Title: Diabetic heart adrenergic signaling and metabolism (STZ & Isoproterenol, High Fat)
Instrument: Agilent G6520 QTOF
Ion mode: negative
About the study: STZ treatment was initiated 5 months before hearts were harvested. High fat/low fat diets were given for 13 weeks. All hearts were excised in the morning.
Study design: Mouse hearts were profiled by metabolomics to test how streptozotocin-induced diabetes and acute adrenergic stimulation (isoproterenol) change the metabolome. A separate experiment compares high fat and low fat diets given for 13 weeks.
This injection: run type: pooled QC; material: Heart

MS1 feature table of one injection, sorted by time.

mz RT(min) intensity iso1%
881.544 6.56 9.1e2 -
768.524 6.58 1.7e3 -
803.512 6.58 1.1e3 -
800.518 6.59 1.8e3 -
407.144 6.59 1.1e3 -
215.022 6.59 1.0e3 -
627.476 6.59 8.8e2 -
170.033 6.59 8.5e2 -
173.087 6.61 1.8e3 -
855.544 6.61 1.2e3 -
331.251 6.61 1.1e3 -
693.428 6.61 1.1e3 -
780.507 6.61 9.0e2 -
380.077 6.61 8.8e2 -
795.501 6.62 3.8e3 -
646.285 6.62 1.1e3 -
778.519 6.62 9.3e2 -
769.481 6.64 2.4e3 -
847.558 6.66 9.6e2 -
823.524 6.66 8.7e2 -
796.504 6.67 1.5e3 -
828.530 6.69 2.2e3 -
128.026 6.69 1.7e3 -
329.230 6.69 1.3e3 -
856.527 6.69 1.1e3 -
753.457 6.69 9.3e2 -
766.517 6.69 8.7e2 -
719.451 6.71 1.5e3 -
173.083 6.74 1.3e3 -
937.600 6.74 1.0e3 -
247.030 6.74 9.6e2 -
279.016 6.74 8.5e2 -
258.909 6.76 1.2e3 -
1159.955 6.76 9.9e2 -
847.539 6.76 9.7e2 -
645.280 6.77 3.0e3 -
187.088 6.81 1.3e3 -
753.467 6.81 8.6e2 -
802.525 6.82 1.9e3 -
404.086 6.84 1.2e3 -
368.345 6.84 1.1e3 -
256.222 6.86 1.6e3 -
854.552 6.87 2.2e3 -
170.997 6.87 1.4e3 -
129.084 6.89 1.7e3 -
208.057 6.89 1.1e3 -
720.457 6.89 8.8e2 -
343.110 6.89 8.5e2 -
316.102 6.91 1.2e3 -
129.047 6.91 9.0e2 -
164.061 6.91 9.0e2 -
242.068 6.92 2.4e3 -
61.985 6.92 1.2e3 -
220.107 6.94 1.5e3 -
240.011 6.94 1.1e3 -
599.472 6.96 1.9e3 -
938.961 6.96 8.7e2 -
145.078 6.99 2.2e3 -
821.510 6.99 1.4e3 -
856.536 6.99 1.1e3 -
1121.984 6.99 1.0e3 -
657.248 6.99 9.0e2 -
806.520 7.01 1.2e3 -
329.227 7.04 1.5e3 -
791.531 7.04 1.2e3 -
232.990 7.04 9.3e2 -
367.342 7.06 3.5e3 -
881.508 7.06 1.5e3 -
677.224 7.07 4.3e3 35
881.493 7.11 1.9e3 58
211.071 7.11 1.5e3 -
830.530 7.11 1.3e3 56
641.248 7.12 2.4e3 43
820.505 7.14 2.6e3 -
679.225 7.14 2.2e3 33
635.187 7.14 1.3e3 -
163.032 7.14 1.3e3 -
392.180 7.14 1.2e3 -
803.473 7.14 9.4e2 -
796.504 7.14 8.8e2 -
637.186 7.14 8.5e2 -
238.014 7.16 2.8e3 -
739.482 7.16 1.0e3 -
601.303 7.17 2.5e3 -
871.558 7.17 1.0e3 -
441.115 7.19 3.7e3 -
202.038 7.19 2.9e3 -
657.253 7.19 2.2e3 28
356.204 7.21 3.6e3 20
748.479 7.21 2.0e3 -
173.084 7.21 1.8e3 -
851.556 7.21 1.0e3 -
146.015 7.21 9.4e2 -
838.519 7.21 8.6e2 -
159.093 7.22 4.5e3 -
163.030 7.22 1.3e3 -
800.530 7.22 1.1e3 -
139.976 7.25 2.7e3 -
791.540 7.25 1.0e3 -
853.555 7.25 8.5e2 -
183.005 7.27 2.6e3 -
765.497 7.29 1.1e3 -
184.001 7.30 2.4e3 -
878.555 7.30 8.9e2 -
596.270 7.32 3.9e3 -
135.024 7.32 1.4e3 -
303.221 7.32 1.2e3 -
821.480 7.32 8.8e2 -
617.249 7.32 8.7e2 -
597.281 7.34 4.1e3 39
271.088 7.34 1.2e3 -
256.221 7.42 1.5e3 -
289.045 7.42 1.1e3 -
173.087 7.44 1.7e3 -
176.035 7.44 1.6e3 -
391.271 7.45 9.4e2 -
822.442 7.45 9.2e2 -
575.461 7.47 2.8e3 -
171.096 7.47 1.6e3 -
157.077 7.47 1.3e3 -
765.511 7.47 1.2e3 -
538.490 7.47 9.0e2 -
858.493 7.50 9.9e2 -
256.219 7.52 1.4e3 -
407.141 7.52 1.1e3 -
965.968 7.54 1.8e3 -
173.094 7.57 1.9e3 -
600.211 7.57 1.3e3 45
374.159 7.57 1.1e3 -
465.122 7.57 9.2e2 -
572.271 7.57 9.1e2 -
779.470 7.59 1.2e3 -
833.542 7.59 9.9e2 42
479.157 7.59 9.3e2 -
173.099 7.60 1.9e3 -
765.502 7.60 1.3e3 50
852.567 7.60 1.1e3 -
482.102 7.60 1.0e3 -
142.045 7.60 9.6e2 -
165.044 7.62 2.0e3 -
806.504 7.62 9.8e2 -
828.542 7.64 1.0e3 -
202.042 7.64 9.0e2 -
597.506 7.65 1.8e3 -
134.052 7.65 1.3e3 -
830.540 7.65 9.2e2 -
484.100 7.65 8.8e2 -
571.267 7.67 2.8e3 -
862.521 7.67 9.8e2 -
309.207 7.67 9.0e2 -
271.086 7.69 1.2e3 -
596.503 7.70 4.5e3 -
149.052 7.70 3.1e3 20
120.034 7.70 1.3e3 -
482.097 7.74 8.7e2 -
115.069 7.75 4.6e3 -
172.090 7.75 1.3e3 -
173.085 7.75 1.2e3 -
407.204 7.75 9.8e2 -
442.117 7.77 1.3e3 -
407.145 7.77 1.2e3 -
256.223 7.79 1.4e3 -
253.202 7.79 8.8e2 -
764.488 7.80 4.7e3 -
172.948 7.80 2.0e3 -
154.938 7.80 1.6e3 -
857.493 7.82 1.5e3 52
116.956 7.82 1.5e3 -
846.490 7.82 1.5e3 -
247.035 7.82 1.1e3 -
465.122 7.82 9.0e2 -
820.477 7.84 1.7e3 -
227.188 7.84 1.0e3 -
780.479 7.84 9.6e2 -
232.991 7.84 9.4e2 -
483.098 7.85 3.3e3 -
363.185 7.85 1.3e3 -
872.533 7.85 1.2e3 -
926.492 7.85 1.1e3 54
822.440 7.85 9.3e2 49
846.470 7.87 1.3e3 -
833.550 7.87 1.0e3 -
146.020 7.87 9.7e2 -
773.498 7.88 3.0e3 -
479.157 7.88 1.0e3 -
171.094 7.92 2.4e3 -
599.211 7.92 2.3e3 -
443.114 7.92 1.9e3 -
327.218 7.92 1.7e3 -
515.267 7.92 1.5e3 -
765.495 7.92 1.3e3 -
363.187 7.92 1.1e3 31
188.929 7.92 1.0e3 -
407.141 7.93 1.2e3 -
832.546 7.95 1.8e3 -
881.492 7.95 1.4e3 -
289.045 7.95 9.5e2 -
208.060 7.95 8.9e2 -
779.462 7.97 1.3e3 -
271.082 7.97 1.1e3 -
145.081 7.97 9.7e2 -
806.514 7.97 9.4e2 -
514.264 7.98 4.1e3 -
122.960 7.98 2.2e3 -
147.039 7.98 1.3e3 -
897.560 7.98 8.7e2 -
343.161 8.02 2.5e3 -
319.161 8.02 1.2e3 -
792.530 8.02 1.2e3 -
203.088 8.02 8.8e2 -
157.111 8.02 8.8e2 -
171.091 8.03 1.5e3 -
622.517 8.05 1.1e3 44
287.917 8.05 8.6e2 -
386.905 8.07 1.2e3 -
165.045 8.07 1.2e3 -
539.115 8.07 9.7e2 -
820.537 8.08 1.2e3 -
182.038 8.10 2.3e3 -
285.087 8.10 2.2e3 -
330.949 8.10 2.1e3 -
909.484 8.10 1.1e3 67
368.940 8.10 1.0e3 -
183.953 8.12 4.5e3 -
328.948 8.12 3.4e3 -
562.497 8.13 2.4e3 -
329.224 8.13 2.0e3 -
1015.525 8.13 1.3e3 48
391.269 8.13 1.0e3 -
120.031 8.13 8.6e2 -
600.215 8.15 1.3e3 -
539.119 8.15 9.6e2 36
227.191 8.15 9.4e2 -
475.941 8.17 2.7e3 -
141.008 8.17 2.5e3 -
622.934 8.17 1.4e3 -
477.938 8.17 1.3e3 -
727.941 8.17 1.1e3 -
433.957 8.18 2.2e3 -
211.122 8.18 1.4e3 -
635.184 8.18 1.1e3 -
1105.562 8.18 1.1e3 -
236.081 8.18 1.0e3 -
237.080 8.20 3.1e3 -
580.949 8.20 2.5e3 -
180.027 8.20 2.1e3 -
410.112 8.20 1.6e3 -
858.959 8.20 1.2e3 38
691.974 8.20 9.7e2 -
598.476 8.22 3.6e3 55
711.963 8.22 2.9e3 20
180.024 8.22 2.6e3 -
836.979 8.22 2.4e3 25
418.985 8.22 2.4e3 -
292.972 8.22 1.7e3 -
275.138 8.22 1.5e3 -
376.955 8.22 1.1e3 -
558.968 8.23 3.0e3 19
1104.560 8.23 1.7e3 -
391.270 8.23 1.6e3 41
275.133 8.23 1.4e3 -
288.962 8.23 1.4e3 -
563.500 8.23 1.2e3 -
280.225 8.25 1.6e3 -
961.990 8.25 1.4e3 39
689.986 8.27 2.1e3 22
421.209 8.27 2.1e3 27
457.976 8.27 1.2e3 -
401.931 8.27 1.2e3 -
184.088 8.27 1.0e3 -
135.035 8.27 9.5e2 -
189.101 8.27 9.5e2 -
830.970 8.28 1.7e3 -
600.474 8.28 1.6e3 -
273.990 8.28 1.1e3 -
390.152 8.28 1.0e3 -
691.965 8.28 9.4e2 -
419.980 8.30 3.0e3 -
960.572 8.30 1.9e3 -
310.982 8.30 1.6e3 -
940.008 8.32 3.2e3 -
1087.005 8.33 1.3e3 -
669.007 8.33 1.1e3 -
808.990 8.35 2.5e3 24
538.984 8.35 1.2e3 -
883.532 8.35 9.8e2 -
408.133 8.37 9.8e2 -
560.966 8.37 9.4e2 -
192.054 8.38 2.0e3 -
423.079 8.40 2.7e3 19
202.098 8.40 2.0e3 -
882.499 8.40 1.5e3 -
1190.041 8.40 1.5e3 39
341.073 8.40 1.4e3 -
629.155 8.40 1.1e3 -
536.987 8.42 3.6e3 -
341.070 8.42 1.6e3 -
934.002 8.43 1.3e3 30
789.005 8.43 1.1e3 38
204.057 8.45 1.2e3 -
907.539 8.45 8.6e2 -
375.022 8.47 1.8e3 -
231.113 8.47 1.4e3 -
881.496 8.48 2.8e3 -
128.007 8.50 1.2e3 -
1082.579 8.51 2.8e3 -
210.034 8.51 2.5e3 -
787.008 8.53 2.2e3 -
912.021 8.53 1.7e3 -
1189.600 8.53 8.8e2 -
253.005 8.53 8.8e2 -
914.511 8.55 1.8e3 -
1084.578 8.55 1.5e3 -
1023.992 8.56 4.6e3 -
661.998 8.56 9.1e2 -
108.005 8.60 8.7e2 -
514.265 8.61 1.1e3 -
914.017 8.61 9.0e2 -
1083.579 8.63 2.3e3 -
1001.887 8.63 1.2e3 37
158.074 8.63 1.0e3 -
172.088 8.65 2.1e3 -
1025.044 8.65 1.6e3 -
375.023 8.66 2.2e3 -
628.040 8.66 1.6e3 -
136.884 8.66 1.1e3 -
1136.079 8.68 3.9e3 59
228.149 8.68 2.7e3 26
1064.080 8.68 1.6e3 -
999.892 8.68 1.3e3 -
887.492 8.70 4.2e3 -
1187.095 8.70 4.1e3 107
1126.588 8.70 1.9e3 -
1150.064 8.70 1.2e3 34
130.079 8.70 8.9e2 -
1061.583 8.71 4.5e3 65
376.018 8.71 3.1e3 15
1136.580 8.71 2.3e3 101
1128.084 8.71 1.7e3 -
1073.075 8.71 1.4e3 -
136.886 8.71 1.1e3 -
1064.581 8.71 9.2e2 -
1197.585 8.73 4.9e3 -
1148.068 8.73 4.8e3 -
1063.083 8.73 2.5e3 98
627.042 8.75 2.7e3 -
900.042 8.75 2.5e3 25
1003.072 8.75 1.7e3 -
1062.583 8.76 4.6e3 53
1135.080 8.76 4.0e3 -
1072.573 8.76 1.9e3 -
754.052 8.76 9.8e2 -
1138.075 8.76 9.7e2 -
1124.590 8.78 4.2e3 101
128.024 8.80 3.5e3 -
1198.086 8.80 3.3e3 181
1045.991 8.80 2.9e3 44
1074.572 8.80 1.1e3 -
1022.059 8.81 4.4e3 -
1137.568 8.81 1.6e3 40
649.026 8.81 8.9e2 -
936.561 8.81 8.6e2 61
174.080 8.83 2.1e3 -
1073.573 8.83 2.1e3 69
913.507 8.85 2.8e3 -
775.031 8.85 2.5e3 24
1135.582 8.85 2.4e3 -
395.085 8.85 1.1e3 -
889.497 8.85 9.8e2 49
121.022 8.86 4.6e3 -
293.044 8.88 8.5e2 -
648.021 8.90 4.6e3 18
1149.069 8.90 1.9e3 -
1146.570 8.90 1.2e3 -
524.011 8.93 2.1e3 -
1024.055 8.93 1.8e3 -
1147.571 8.95 1.1e3 -
108.004 8.95 9.2e2 -
461.191 8.95 9.1e2 -
647.026 8.96 3.1e3 -
888.495 8.96 2.2e3 -
1046.007 8.96 2.1e3 -
136.884 8.96 9.1e2 -
285.090 8.98 1.1e3 -
922.024 8.98 1.1e3 -
933.569 8.98 1.1e3 58
363.060 8.98 1.0e3 -
1168.050 9.00 4.7e3 40
774.034 9.00 3.6e3 -
145.980 9.00 1.2e3 -
274.985 9.00 9.5e2 -
206.000 9.01 3.4e3 -
670.003 9.01 2.0e3 23
881.491 9.01 1.6e3 -
525.008 9.01 1.3e3 -
217.098 9.01 9.5e2 -
148.039 9.01 8.5e2 -
173.109 9.03 2.9e3 -
168.010 9.03 1.8e3 -
265.034 9.03 1.3e3 -
